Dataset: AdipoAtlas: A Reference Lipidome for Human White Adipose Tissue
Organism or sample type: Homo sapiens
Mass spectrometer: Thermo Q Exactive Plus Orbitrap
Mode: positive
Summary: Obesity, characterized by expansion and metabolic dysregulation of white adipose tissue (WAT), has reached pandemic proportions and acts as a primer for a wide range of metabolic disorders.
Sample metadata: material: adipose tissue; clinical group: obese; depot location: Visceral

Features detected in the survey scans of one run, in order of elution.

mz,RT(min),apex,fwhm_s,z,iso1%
141.000,47.65,9.3e6,8,-,-
103.956,47.65,6.1e6,3,-,-
105.954,47.66,3.0e6,5,-,-
158.027,47.67,2.9e7,3,-,-
149.023,47.70,3.3e6,5,-,-
214.095,47.70,2.5e6,10,-,-
103.956,47.71,6.6e6,5,-,-
146.980,47.72,1.2e7,5,-,-
100.076,47.72,4.7e6,8,-,-
214.084,47.72,2.5e6,8,-,-
144.982,47.73,2.6e7,10,-,-
158.027,47.74,2.9e7,4,-,-
158.027,47.77,2.9e7,5,-,-
177.055,47.79,2.2e6,22,-,-
214.085,47.81,2.6e6,13,-,-
146.980,47.83,1.2e7,8,-,-
100.076,47.85,4.3e6,2,-,-
226.951,47.85,4.2e6,10,-,-
214.085,47.85,2.7e6,7,-,-
159.011,47.85,2.5e6,3,-,-
198.185,47.89,1.9e7,496,-,-
146.980,47.89,1.1e7,3,-,-
105.954,47.89,3.0e6,9,1,3
214.085,47.89,2.7e6,3,-,-
158.027,47.91,2.9e7,3,1,7
100.076,47.93,4.8e6,6,-,-
141.000,47.94,9.0e6,11,-,-
103.956,47.94,6.5e6,7,-,-
226.951,47.94,4.3e6,13,-,-
215.089,47.94,3.0e6,122,-,-
214.084,47.95,2.4e6,8,-,-
158.027,47.96,3.0e7,4,-,-
105.954,47.97,3.0e6,5,-,-
100.076,47.99,4.5e6,3,-,-
177.055,47.99,2.1e6,9,-,-
149.023,48.01,3.4e6,6,-,-
158.027,48.02,3.1e7,9,-,-
141.000,48.02,9.1e6,5,-,-
144.982,48.04,2.7e7,21,-,-
149.023,48.04,3.2e6,4,-,-
146.980,48.05,1.2e7,10,-,-
145.017,48.10,2.5e6,17,-,-
103.956,48.12,5.9e6,3,-,-
226.951,48.12,3.8e6,5,-,-
149.023,48.12,3.5e6,5,-,-
100.076,48.13,4.8e6,10,-,-
105.954,48.14,3.1e6,17,-,-
159.030,48.15,2.0e6,6,-,-
214.084,48.18,2.6e6,13,-,-
159.011,48.20,2.6e6,7,-,-
159.030,48.24,2.2e6,5,-,-
149.023,48.25,3.4e6,6,-,-
159.011,48.25,2.3e6,4,-,-
146.980,48.26,1.2e7,2,-,-
226.951,48.26,4.1e6,7,-,-
214.095,48.26,2.6e6,32,-,-
144.982,48.27,2.7e7,8,-,-
158.027,48.28,3.1e7,5,-,-
177.055,48.30,2.2e6,12,-,-
105.954,48.31,2.9e6,4,-,-
214.085,48.31,2.5e6,18,-,-
141.000,48.32,9.6e6,16,-,-
226.951,48.33,4.1e6,7,-,-
288.922,48.33,2.2e6,1032,-,-
149.023,48.34,3.2e6,5,-,-
103.956,48.34,5.9e6,2,-,-
100.076,48.34,4.2e6,5,-,-
158.027,48.35,3.0e7,6,-,-
141.000,48.36,9.0e6,5,-,-
145.017,48.36,2.3e6,12,-,-
105.954,48.38,3.0e6,10,-,-
144.982,48.39,2.5e7,4,-,-
164.013,48.39,3.6e6,5,-,-
100.076,48.40,4.8e6,11,-,-
214.084,48.40,2.6e6,17,-,-
145.017,48.44,2.5e6,3,-,-
214.085,48.44,2.2e6,7,-,-
159.030,48.44,2.1e6,46,-,-
141.000,48.46,9.1e6,28,-,-
158.027,48.47,3.0e7,5,-,-
159.011,48.49,2.7e6,7,-,-
144.982,48.51,3.2e7,5,-,-
226.951,48.51,4.9e6,8,-,-
125.986,48.52,2.5e6,15,-,-
121.966,48.52,2.2e6,16,-,-
212.074,48.53,2.6e6,71,-,-
158.027,48.53,3.0e7,6,-,-
100.076,48.53,3.6e6,5,-,-
146.980,48.54,2.9e7,5,-,-
105.954,48.54,5.6e6,2,-,-
214.095,48.54,2.5e6,11,1,9
103.956,48.55,1.7e7,4,-,-
214.084,48.55,2.5e6,5,-,-
118.087,48.57,3.6e6,63,-,-
123.965,48.57,2.4e6,4,-,-
105.954,48.58,1.1e7,5,-,-
125.986,48.58,4.1e6,4,-,-
131.962,48.58,2.5e6,4,-,-
145.017,48.59,5.0e6,4,-,-
159.011,48.59,2.3e6,10,-,-
146.980,48.60,6.7e7,4,1,4
186.044,48.60,2.6e6,4,-,-
158.027,48.61,2.6e7,6,-,-
189.097,48.61,2.0e6,8,1,9
103.132,48.62,1.5e7,8,-,-
214.095,48.63,2.2e6,21,-,-
103.956,48.64,4.4e7,2,-,-
105.954,48.64,2.3e7,5,-,-
214.084,48.64,2.1e6,9,-,-
164.013,48.65,1.9e7,7,-,-
166.011,48.65,8.4e6,6,1,8
100.076,48.65,5.4e6,3,-,-
147.984,48.65,3.8e6,3,-,-
103.956,48.66,4.3e7,3,-,-
100.076,48.68,4.6e6,2,-,-
166.011,48.69,1.0e7,5,-,-
145.017,48.69,7.3e6,7,1,5
103.956,48.70,6.2e7,5,1,2
100.076,48.71,4.2e6,2,-,-
233.915,48.71,2.7e6,75,-,-
235.913,48.71,2.5e6,75,-,-
121.966,48.72,1.5e7,9,-,-
145.017,48.72,6.4e6,2,1,6
131.962,48.72,6.3e6,8,-,-
125.986,48.72,1.2e7,6,-,-
163.028,48.72,2.0e6,21,-,-
164.013,48.73,2.3e7,5,-,-
224.128,48.73,2.5e6,26,1,21
205.075,48.73,2.4e6,15,1,8
198.185,48.74,1.5e7,72,-,-
144.979,48.74,2.3e6,7,-,-
123.965,48.75,7.2e6,10,-,-
100.076,48.75,4.4e6,3,-,-
105.954,48.77,3.3e7,4,-,-
125.986,48.78,1.4e7,5,1,4
166.011,48.78,9.6e6,3,-,-
186.044,48.78,5.2e6,18,-,-
100.076,48.79,4.8e6,9,-,-
167.013,48.79,3.0e6,21,-,-
131.962,48.79,7.8e6,6,1,4
118.065,48.80,2.2e6,19,-,-
103.956,48.81,7.4e7,5,-,-
214.918,48.82,2.6e6,21,-,-
133.960,48.83,3.9e6,11,-,-
214.084,48.84,2.0e6,11,-,-
121.966,48.86,1.8e7,9,-,-
166.011,48.86,8.7e6,8,-,-
103.956,48.90,8.1e7,6,1,2
105.954,48.92,3.7e7,5,-,-
158.027,48.92,2.1e7,10,-,-
141.000,48.92,6.8e6,5,-,-
121.966,48.93,1.9e7,6,-,-
131.962,48.93,9.1e6,15,-,-
100.076,48.93,4.4e6,3,-,-
166.011,48.96,8.8e6,5,-,-
118.065,48.96,2.3e6,4,-,-
103.956,48.97,7.4e7,4,-,-
164.013,48.98,2.0e7,11,-,-
133.960,48.99,4.1e6,7,-,-
103.956,49.00,7.8e7,2,1,2
100.076,49.00,5.0e6,4,-,-
144.979,49.01,2.6e6,5,-,-
105.954,49.04,3.6e7,3,-,-
121.966,49.04,1.9e7,8,-,-
133.960,49.04,4.3e6,4,1,3
145.017,49.04,2.8e6,4,-,-
164.013,49.05,2.1e7,19,-,-
103.956,49.07,7.9e7,6,-,-
123.965,49.08,9.6e6,26,-,-
166.011,49.09,9.5e6,9,-,-
100.076,49.09,4.5e6,6,-,-
145.979,49.09,2.8e6,60,1,19
103.956,49.12,8.1e7,3,1,2
158.027,49.12,2.3e7,12,-,-
131.962,49.12,8.5e6,4,-,-
100.076,49.12,4.3e6,2,-,-
166.012,49.15,6.4e6,3,-,-
121.966,49.16,1.9e7,7,-,-
252.909,49.17,2.0e6,51,-,-
100.076,49.17,5.4e6,7,-,-
133.960,49.17,4.3e6,4,-,-
103.956,49.22,7.5e7,2,-,-
105.954,49.22,3.3e7,4,-,-
147.984,49.25,7.2e6,10,-,-
103.956,49.26,8.0e7,10,-,-
133.960,49.26,4.0e6,5,-,-
215.089,49.26,2.2e6,11,-,-
121.966,49.30,1.9e7,3,-,-
131.962,49.30,9.1e6,47,-,-
144.985,49.30,2.7e6,3,-,-
100.076,49.31,4.5e6,3,-,-
100.076,49.35,4.2e6,3,-,-
103.956,49.38,7.3e7,7,-,-
105.954,49.38,3.3e7,15,-,-
125.986,49.38,3.7e6,6,-,-
100.076,49.40,4.5e6,2,-,-
121.966,49.41,1.7e7,5,-,-
164.013,49.42,1.5e7,4,-,-
133.960,49.43,4.0e6,4,1,3
123.965,49.44,7.9e6,4,-,-
141.000,49.46,7.2e6,25,-,-
100.076,49.47,4.6e6,5,-,-
164.013,49.49,1.5e7,10,-,-
125.986,49.49,3.2e6,6,-,-
103.956,49.49,7.2e7,5,-,-
145.986,49.49,1.5e7,11,-,-
147.984,49.49,7.4e6,18,-,-
118.065,49.49,2.7e6,49,1,16
123.965,49.50,8.2e6,14,-,-
133.960,49.50,3.6e6,8,-,-
100.076,49.52,4.1e6,2,-,-
123.965,49.53,7.0e6,2,-,-
103.956,49.55,6.5e7,3,-,-
166.011,49.55,5.9e6,3,-,-
158.027,49.55,2.2e7,17,1,6
121.966,49.55,1.6e7,12,-,-
100.076,49.59,4.4e6,9,-,-
125.986,49.59,2.7e6,3,-,-
166.011,49.60,6.3e6,5,-,-
144.979,49.60,2.2e6,7,-,-
118.087,49.61,2.9e6,11,-,-
103.956,49.62,6.8e7,9,-,-
215.089,49.62,2.3e6,31,-,-
144.985,49.62,2.0e6,4,-,-
125.986,49.64,2.9e6,4,-,-
103.956,49.65,6.1e7,2,-,-
144.979,49.65,2.3e6,10,-,-
100.076,49.67,4.5e6,13,-,-
164.013,49.68,1.4e7,5,-,-
147.984,49.68,5.7e6,9,-,-
166.011,49.69,6.2e6,4,-,-
103.956,49.70,5.9e7,2,1,2
145.979,49.70,2.0e6,5,-,-
103.132,49.72,1.4e7,5,-,-
103.956,49.73,5.9e7,3,1,2
123.965,49.73,6.9e6,6,-,-
158.027,49.74,2.3e7,10,-,-
214.095,49.75,2.1e6,34,1,12
121.966,49.77,1.4e7,11,-,-
145.979,49.78,2.0e6,38,-,-
158.027,49.80,2.0e7,4,-,-
103.956,49.82,5.1e7,3,-,-
118.087,49.84,3.1e6,8,-,-
147.984,49.85,5.3e6,3,-,-
100.076,49.86,4.0e6,2,-,-
166.011,49.87,5.3e6,6,-,-
164.013,49.88,1.2e7,6,-,-
100.076,49.89,4.4e6,2,-,-
141.000,49.90,7.1e6,14,-,-
147.984,49.90,4.8e6,8,-,-
103.956,49.92,5.0e7,2,-,-
166.011,49.93,6.0e6,5,-,-
118.065,49.93,2.7e6,9,-,-
100.076,49.94,4.5e6,11,-,-
118.087,49.96,2.9e6,5,-,-
105.954,49.97,2.6e7,13,-,-
215.089,49.97,2.6e6,8,-,-
214.085,49.99,2.0e6,10,-,-
103.956,50.00,5.2e7,3,-,-
121.966,50.00,1.3e7,6,-,-
146.980,50.01,1.0e8,6,-,-
103.956,50.02,4.7e7,3,-,-
118.065,50.02,2.3e6,3,-,-
166.011,50.05,5.0e6,5,-,-
100.076,50.08,4.6e6,3,-,-
147.984,50.09,4.4e6,7,-,-
105.954,50.10,2.3e7,4,-,-
123.965,50.10,6.5e6,11,-,-
100.076,50.11,4.4e6,5,-,-
103.956,50.13,4.9e7,8,-,-
158.027,50.13,2.2e7,15,-,-
103.132,50.13,1.4e7,3,-,-
131.962,50.13,4.7e6,4,-,-
118.065,50.15,2.6e6,13,-,-
147.984,50.16,3.7e6,2,-,-
123.965,50.18,5.3e6,4,-,-
147.984,50.18,4.0e6,3,-,-
105.954,50.19,1.9e7,4,-,-
215.089,50.19,2.0e6,4,1,9
100.076,50.21,4.4e6,5,-,-
166.011,50.23,4.7e6,4,-,-
118.087,50.23,2.9e6,16,-,-
146.980,50.24,8.4e7,3,-,-
164.013,50.24,1.1e7,7,-,-
131.962,50.25,4.7e6,15,-,-
158.027,50.26,2.3e7,9,-,-
133.960,50.26,2.5e6,11,-,-
103.956,50.27,4.4e7,4,-,-
105.954,50.27,2.0e7,5,-,-
123.965,50.27,5.4e6,9,-,-
146.980,50.28,8.4e7,8,1,0
147.984,50.28,3.9e6,9,-,-
164.013,50.29,1.1e7,5,-,-
100.076,50.29,4.3e6,5,-,-
166.011,50.29,4.3e6,3,-,-
118.087,50.30,2.9e6,8,-,-
103.956,50.32,4.2e7,5,-,-
158.027,50.32,2.1e7,2,-,-
215.089,50.32,2.1e6,10,-,-
166.011,50.33,3.5e6,2,-,-
105.954,50.34,1.8e7,3,-,-
103.956,50.36,3.8e7,2,-,-
158.027,50.36,2.1e7,8,-,-
164.013,50.38,9.2e6,5,-,-
105.954,50.38,1.8e7,2,-,-
103.132,50.38,1.4e7,4,-,-
166.011,50.38,3.8e6,5,-,-
103.956,50.39,4.1e7,5,-,-
103.132,50.41,1.4e7,2,-,-
146.980,50.42,7.8e7,6,-,-
103.956,50.42,3.6e7,3,-,-
123.965,50.42,5.0e6,6,-,-
199.189,50.43,2.2e6,93,-,-
103.956,50.45,4.0e7,7,1,2
164.013,50.48,8.6e6,4,-,-
158.027,50.50,2.2e7,4,-,-
105.954,50.50,1.7e7,5,-,-
133.960,50.51,2.0e6,17,-,-
164.013,50.51,8.6e6,2,-,-
100.076,50.53,4.5e6,4,-,-
166.011,50.54,3.7e6,7,-,-
147.984,50.54,3.6e6,9,-,-
105.954,50.55,1.6e7,4,-,-
158.027,50.56,2.0e7,3,1,7
158.027,50.59,2.1e7,3,-,-
121.966,50.59,9.2e6,2,-,-
118.087,50.59,3.0e6,14,-,-
103.956,50.60,3.6e7,10,-,-
103.132,50.61,1.3e7,3,-,-
214.084,50.61,2.1e6,13,-,-
118.065,50.62,2.4e6,10,-,-
100.076,50.63,4.5e6,5,-,-
158.027,50.64,1.9e7,2,-,-
105.954,50.67,1.6e7,6,-,-
146.980,50.69,6.7e7,6,-,-
123.965,50.70,4.3e6,7,-,-
158.027,50.71,2.2e7,6,1,7
103.956,50.72,3.3e7,4,-,-
131.962,50.72,3.9e6,11,-,-
103.956,50.74,3.4e7,8,-,-
105.954,50.75,1.4e7,3,-,-
147.984,50.75,3.2e6,8,-,-
164.013,50.77,7.5e6,7,-,-
166.011,50.77,3.5e6,3,-,-
118.065,50.77,2.5e6,8,-,-
105.954,50.78,1.4e7,2,-,-
146.980,50.79,6.3e7,10,1,5
100.076,50.81,4.5e6,5,-,-
215.089,50.81,2.2e6,30,-,-
158.027,50.82,2.2e7,6,-,-
105.954,50.83,1.4e7,10,1,3
103.956,50.83,3.2e7,9,-,-
123.965,50.83,3.9e6,2,-,-
131.962,50.83,3.5e6,4,-,-
166.011,50.85,2.8e6,4,-,-
123.965,50.86,3.5e6,4,-,-
103.132,50.88,1.5e7,9,-,-
131.962,50.89,3.3e6,4,-,-
147.984,50.89,2.8e6,4,-,-
164.013,50.90,6.9e6,30,-,-
166.011,50.90,3.2e6,5,-,-
146.980,50.91,6.1e7,8,-,-
100.076,50.91,4.1e6,7,-,-
100.076,50.95,4.1e6,4,-,-
198.185,50.96,1.6e7,79,-,-
131.962,50.96,3.2e6,5,-,-
123.965,50.96,3.9e6,6,1,4
118.087,50.96,3.0e6,25,-,-
141.000,50.98,7.1e6,74,-,-
103.956,50.99,3.0e7,5,1,2
158.027,50.99,2.1e7,10,-,-
121.966,51.00,7.5e6,7,-,-
123.965,51.00,3.8e6,8,-,-
214.084,51.00,2.1e6,9,-,-
215.089,51.01,2.0e6,6,-,-
146.980,51.02,5.7e7,3,-,-
103.956,51.02,2.7e7,3,-,-
103.956,51.04,2.9e7,4,-,-
100.076,51.05,4.8e6,6,-,-
131.962,51.08,2.9e6,3,-,-
166.011,51.10,3.0e6,7,-,-
118.087,51.11,3.0e6,4,-,-
105.954,51.12,1.3e7,9,-,-
215.089,51.12,2.0e6,6,1,7
103.132,51.13,1.4e7,2,-,-
158.027,51.14,2.3e7,10,-,-
118.087,51.15,3.0e6,6,-,-
121.966,51.15,6.6e6,11,-,-
100.076,51.15,4.4e6,5,-,-
123.965,51.15,3.2e6,3,-,-
118.065,51.15,2.3e6,3,-,-
146.980,51.17,5.4e7,3,1,5
118.065,51.19,2.7e6,13,-,-
103.956,51.24,2.7e7,4,-,-
146.980,51.26,5.4e7,7,1,5
166.011,51.26,3.0e6,13,-,-
123.965,51.28,3.1e6,5,-,-
103.956,51.30,2.6e7,2,-,-
158.027,51.30,2.1e7,10,1,7
105.954,51.30,1.2e7,7,-,-
